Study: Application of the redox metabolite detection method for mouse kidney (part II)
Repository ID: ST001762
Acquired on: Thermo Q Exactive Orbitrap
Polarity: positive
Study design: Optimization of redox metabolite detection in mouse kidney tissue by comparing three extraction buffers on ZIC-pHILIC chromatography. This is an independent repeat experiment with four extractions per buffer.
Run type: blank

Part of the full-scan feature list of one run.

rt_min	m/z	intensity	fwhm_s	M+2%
0.21	130.086	4.1e4	12	-
0.24	177.045	9.4e4	36	-
0.24	199.123	4.7e4	12	-
0.24	164.971	3.7e4	18	-
0.26	74.096	7.1e7	9	-
0.26	280.104	3.9e4	48	-
0.26	521.439	3.9e4	19	-
0.26	274.256	3.9e4	64	-
0.29	149.013	2.1e5	187	-
0.29	574.495	4.2e4	12	-
0.29	342.170	4.2e4	55	-
0.29	229.235	4.0e4	34	-
0.29	284.149	3.6e4	19	-
0.31	183.101	4.6e4	49	-
0.31	162.929	3.9e4	13	-
0.34	74.079	1.8e5	21	-
0.34	78.956	4.1e4	13	-
0.34	740.675	4.0e4	24	-
0.34	359.196	3.9e4	34	-
0.34	221.153	3.7e4	46	-
0.34	173.153	3.6e4	15	-
0.36	405.300	3.5e4	25	-
0.39	151.011	1.0e5	151	-
0.39	929.834	5.4e4	141	-
0.39	262.143	4.2e4	12	-
0.39	198.001	4.0e4	34	-
0.39	580.322	3.8e4	48	-
0.41	74.096	5.7e7	9	-
0.41	300.201	3.5e4	46	-
0.41	290.268	3.5e4	10	-
0.44	237.169	4.0e4	103	-
0.46	863.787	4.0e4	10	-
0.49	188.129	4.5e4	575	-
0.49	194.154	4.0e4	16	-
0.51	155.154	8.6e4	21	-
0.51	185.117	4.2e4	79	-
0.51	128.070	4.2e4	99	-
0.51	880.828	4.2e4	141	-
0.51	217.154	3.8e4	19	-
0.51	215.164	3.8e4	19	-
0.51	209.165	3.5e4	55	-
0.54	186.185	3.7e4	15	-
0.54	378.358	3.6e4	21	-
0.56	74.096	5.0e7	18	-
0.56	237.225	3.7e4	21	-
0.56	417.377	3.6e4	46	-
0.61	252.123	4.5e4	54	-
0.61	612.182	3.8e4	16	-
0.61	88.112	3.7e4	15	-
0.61	189.148	3.5e4	78	-
0.64	74.114	1.4e5	52	-
0.66	846.753	4.0e4	10	-
0.69	74.093	1.0e5	17	-
0.74	140.082	6.4e4	11	-
0.74	195.088	3.8e4	36	-
0.76	74.096	3.5e7	6	-
0.76	449.294	4.3e4	193	-
0.76	740.675	4.0e4	23	-
0.76	168.138	3.8e4	23	-
0.76	853.802	3.6e4	30	-
0.81	148.025	3.8e4	42	-
0.81	392.167	3.7e4	29	-
0.81	130.086	3.5e4	18	-
0.84	127.086	4.1e4	15	-
0.84	142.086	3.9e4	38	-
0.84	118.068	3.7e4	96	-
0.84	177.054	3.6e4	15	-
0.84	116.070	3.5e4	18	-
0.84	287.221	3.4e4	22	-
0.86	99.055	3.7e4	42	-
0.89	74.096	3.7e7	11	-
0.89	452.394	3.4e4	14	-
0.91	337.296	3.8e4	79	-
0.91	137.046	3.6e4	66	-
0.94	85.076	2.2e5	9	-
0.94	378.357	3.4e4	67	-
0.94	83.060	3.4e4	9	-
0.96	74.096	3.4e7	17	-
1.01	124.087	1.0e6	6	-
1.01	464.144	3.5e4	41	-
1.04	444.894	4.1e4	33	-
1.04	157.086	3.4e4	30	-
1.09	74.080	7.0e4	15	-
1.11	74.114	7.7e4	24	-
1.14	612.182	3.5e4	26	-
1.16	130.159	3.6e6	14	-
1.16	189.123	3.5e4	48	-
1.16	403.305	3.5e4	17	-
1.19	229.086	3.7e4	21	-
1.19	228.101	3.5e4	23	-
1.19	195.088	3.5e4	27	-
1.19	193.122	3.4e4	35	-
1.21	74.096	2.8e7	13	-
1.21	408.368	3.9e4	30	-
1.26	101.071	6.6e4	9	-
1.29	214.253	3.7e4	37	-
1.29	177.055	3.7e4	22	-
1.31	144.175	4.3e4	60	-
1.34	235.180	4.8e4	105	-
1.34	220.199	3.8e4	346	-
1.34	156.102	3.4e4	43	-
1.36	356.222	3.6e4	133	-
1.41	74.096	2.3e7	17	-
1.44	74.060	3.7e4	238	-
1.49	173.153	4.0e4	39	-
1.56	85.076	1.4e5	6	-
1.56	101.071	5.0e4	28	-
1.59	447.396	3.5e4	18	-
1.61	140.082	6.5e4	18	-
1.61	875.788	5.0e4	139	-
1.61	341.397	4.3e4	162	-
1.61	417.377	3.5e4	10	-
1.64	489.359	4.8e4	34	-
1.64	127.112	4.1e4	474	-
1.64	284.331	4.1e4	61	-
1.64	512.415	3.7e4	63	-
1.64	464.144	3.6e4	16	-
1.64	239.128	3.5e4	60	-
1.66	74.096	2.1e7	13	-
1.66	168.138	3.5e4	34	-
1.71	121.966	1.0e5	25	-
1.76	234.149	3.9e4	52	-
1.76	193.170	3.8e4	34	-
1.81	554.176	2.2e5	9	27
1.81	371.101	2.0e5	12	17
1.81	702.213	1.9e5	9	44
1.81	628.194	1.6e5	9	-
1.81	776.232	1.3e5	12	65
1.81	629.195	1.1e5	9	-
1.81	925.270	7.1e4	7	-
1.81	924.270	6.5e4	10	-
1.84	74.096	1.7e7	7	-
1.84	850.250	8.0e4	12	63
1.84	162.929	3.4e4	67	-
1.86	610.184	1.9e5	18	42
1.86	684.203	1.2e5	16	46
1.86	480.157	9.6e4	9	-
1.86	508.188	6.5e4	9	-
1.86	445.120	5.3e4	24	-
1.86	582.207	4.1e4	7	-
1.89	237.196	6.3e5	99	-
1.89	223.063	1.8e5	18	-
1.89	297.082	1.5e5	13	-
1.89	389.111	1.4e5	12	-
1.89	463.130	9.2e4	12	-
1.89	434.169	5.4e4	9	-
1.89	760.220	4.2e4	21	-
1.89	768.705	3.8e4	36	-
1.89	539.164	3.7e4	49	-
1.91	332.119	4.1e4	6	-
1.91	280.162	3.6e4	91	-
1.99	74.096	1.7e7	16	-
1.99	288.217	5.7e4	12	-
1.99	169.086	5.3e4	18	-
1.99	308.279	5.3e4	417	-
1.99	177.054	4.9e4	255	-
1.99	316.284	4.0e4	19	-
1.99	234.134	3.6e4	18	-
2.01	758.221	6.8e4	22	-
2.01	907.848	4.5e4	118	-
2.01	189.148	4.1e4	52	-
2.01	288.253	3.5e4	123	-
2.01	252.123	3.5e4	58	-
2.06	115.112	4.4e4	31	-
2.06	300.216	4.3e4	7	-
2.06	173.153	3.7e4	40	-
2.09	192.167	8.3e4	21	-
2.09	417.377	3.4e4	46	-
2.11	177.148	1.1e5	12	-
2.11	292.284	3.9e4	42	-
2.11	309.227	3.7e4	36	-
2.14	489.359	3.6e4	52	-
2.19	496.340	1.1e5	18	-
2.19	238.099	4.7e4	81	-
2.19	853.803	3.9e4	72	-
2.19	524.371	3.9e4	16	-
2.19	795.726	3.5e4	19	-
2.21	103.075	6.6e4	6	-
2.21	199.217	5.9e4	49	-
2.21	220.177	4.6e4	45	-
2.21	127.086	4.0e4	76	-
2.21	400.254	3.6e4	28	-
2.24	183.101	4.1e4	450	-
2.24	290.268	4.1e4	30	-
2.26	168.138	3.9e4	429	-
2.26	215.164	3.9e4	84	-
2.26	229.086	3.9e4	52	-
2.26	570.457	3.6e4	70	-
2.29	901.803	4.9e4	124	-
2.29	601.523	4.2e4	30	-
2.29	832.239	3.8e4	42	-
2.29	865.802	3.8e4	36	-
2.29	185.153	3.6e4	123	-
2.31	336.105	4.9e4	439	-
2.31	212.184	4.1e4	58	-
2.31	200.128	3.4e4	16	-
2.34	85.076	2.4e5	6	-
2.34	101.071	5.9e4	31	-
2.34	472.340	4.0e4	28	-
2.34	118.068	3.6e4	42	-
